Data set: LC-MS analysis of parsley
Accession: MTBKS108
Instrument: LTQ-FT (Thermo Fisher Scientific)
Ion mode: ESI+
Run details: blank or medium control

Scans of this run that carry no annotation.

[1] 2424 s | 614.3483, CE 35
x <- c(463.156, 526.586, 528.695, 568.027, 568.981, 570.944, 572.581, 573.387, 578.438, 586.963, 592.426, 596.097, 597.542, 604.813)
I <- c(101, 82, 102, 102, 95, 125, 145, 109, 505, 114, 119, 1000, 532, 227)

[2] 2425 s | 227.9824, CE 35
x <- c(186.995, 199.206, 200.157, 209.184, 210.103, 211.060)
I <- c(1000, 29, 22, 23, 85, 37)

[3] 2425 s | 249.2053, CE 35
x <- c(101.031, 114.957, 117.027, 173.013, 174.923, 189.112, 193.069, 203.056, 205.057, 207.030, 208.024, 231.179)
I <- c(66, 335, 123, 1000, 97, 31, 73, 55, 23, 33, 76, 246)

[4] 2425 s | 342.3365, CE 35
x <- c(296.198, 300.981, 307.204, 324.371)
I <- c(66, 26, 24, 1000)

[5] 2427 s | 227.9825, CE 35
x <- c(186.911, 209.134, 210.066)
I <- c(1000, 30, 42)

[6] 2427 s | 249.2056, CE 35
x <- c(101.027, 114.965, 116.977, 133.038, 161.117, 171.175, 173.053, 174.965, 193.190, 203.204, 204.969, 207.988, 221.152, 231.054)
I <- c(25, 369, 122, 39, 24, 22, 1000, 115, 35, 31, 28, 70, 87, 394)

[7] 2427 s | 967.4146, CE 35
x <- c(827.408, 888.964, 902.126, 908.151, 930.638, 949.114, 952.515)
I <- c(267, 376, 323, 153, 1000, 898, 229)

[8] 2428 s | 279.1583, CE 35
x <- c(148.929, 166.994, 204.919, 237.857, 243.245, 251.011, 261.094)
I <- c(228, 148, 1000, 43, 24, 40, 137)

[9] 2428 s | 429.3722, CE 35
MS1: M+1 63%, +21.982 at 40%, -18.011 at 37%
x <- c(221.116, 231.257, 235.234, 275.214, 287.230, 289.277, 315.356, 341.326, 369.455, 371.366, 387.704, 393.455, 411.401, 412.354)
I <- c(114, 102, 179, 195, 170, 238, 146, 162, 116, 94, 174, 286, 1000, 86)

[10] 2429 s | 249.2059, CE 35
x <- c(100.907, 114.926, 116.978, 132.962, 161.077, 172.969, 175.007, 191.054, 193.105, 203.052, 207.984, 221.118, 231.183, 237.007)
I <- c(61, 383, 76, 49, 33, 1000, 139, 30, 96, 93, 75, 90, 277, 23)

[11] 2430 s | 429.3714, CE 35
x <- c(185.038, 215.075, 221.184, 235.124, 247.182, 253.227, 275.277, 281.317, 287.345, 289.279, 341.150, 383.431, 387.952, 410.815)
I <- c(229, 188, 354, 422, 433, 188, 427, 202, 211, 432, 747, 257, 249, 1000)

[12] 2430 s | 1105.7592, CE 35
x <- c(1031.670, 1072.018, 1090.410)
I <- c(908, 1000, 788)
